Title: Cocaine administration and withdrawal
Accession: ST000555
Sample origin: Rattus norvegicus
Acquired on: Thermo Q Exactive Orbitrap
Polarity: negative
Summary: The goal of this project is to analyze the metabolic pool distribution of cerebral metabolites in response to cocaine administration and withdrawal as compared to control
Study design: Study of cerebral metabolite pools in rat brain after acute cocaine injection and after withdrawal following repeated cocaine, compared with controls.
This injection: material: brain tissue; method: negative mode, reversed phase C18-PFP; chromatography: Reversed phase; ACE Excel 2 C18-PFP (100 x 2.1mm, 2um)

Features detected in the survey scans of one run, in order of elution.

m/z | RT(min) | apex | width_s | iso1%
983.3 | 6.24 | 5.5e3 | 5 | -
974.0 | 6.24 | 2.3e4 | 4 | -
938.9 | 6.24 | 1.9e4 | 5 | -
905.8 | 6.24 | 1.6e4 | 6 | 75
937.8 | 6.24 | 1.5e4 | 2 | -
941.8 | 6.24 | 1.1e4 | 5 | 57
804.1 | 6.24 | 9.8e3 | 5 | -
992.7 | 6.24 | 9.1e3 | 6 | -
894.4 | 6.24 | 9.1e3 | 3 | -
803.1 | 6.24 | 8.1e3 | 6 | -
986.0 | 6.24 | 7.4e3 | 2 | -
849.6 | 6.24 | 6.6e3 | 5 | -
968.8 | 6.24 | 6.2e3 | 6 | -
784.9 | 6.24 | 5.5e3 | 4 | -
908.4 | 6.25 | 1.1e4 | 4 | -
963.4 | 6.25 | 9.8e3 | 4 | -
989.1 | 6.25 | 9.3e3 | 3 | -
992.1 | 6.25 | 8.8e3 | 2 | -
944.1 | 6.25 | 7.6e3 | 4 | -
899.2 | 6.25 | 6.9e3 | 2 | -
228.6 | 6.25 | 6.8e3 | 3 | -
981.1 | 6.25 | 6.0e3 | 4 | -
921.1 | 6.25 | 5.9e3 | 3 | -
115.0 | 6.26 | 1.5e4 | 7 | -
969.8 | 6.26 | 7.3e3 | 3 | -
484.6 | 6.27 | 2.9e4 | 3 | -
356.7 | 6.27 | 2.7e4 | 4 | 13
334.8 | 6.27 | 2.1e4 | 4 | -
925.3 | 6.27 | 1.6e4 | 3 | -
506.9 | 6.27 | 1.5e4 | 4 | -
824.7 | 6.27 | 1.4e4 | 4 | -
145.0 | 6.27 | 1.0e4 | 9 | -
348.6 | 6.27 | 8.7e3 | 6 | -
264.7 | 6.27 | 7.8e3 | 5 | -
295.0 | 6.27 | 6.8e3 | 5 | -
367.7 | 6.27 | 6.6e3 | 3 | -
590.6 | 6.27 | 6.5e3 | 4 | 32
440.6 | 6.28 | 2.5e4 | 4 | -
250.8 | 6.28 | 1.9e4 | 6 | -
612.9 | 6.28 | 1.1e4 | 3 | -
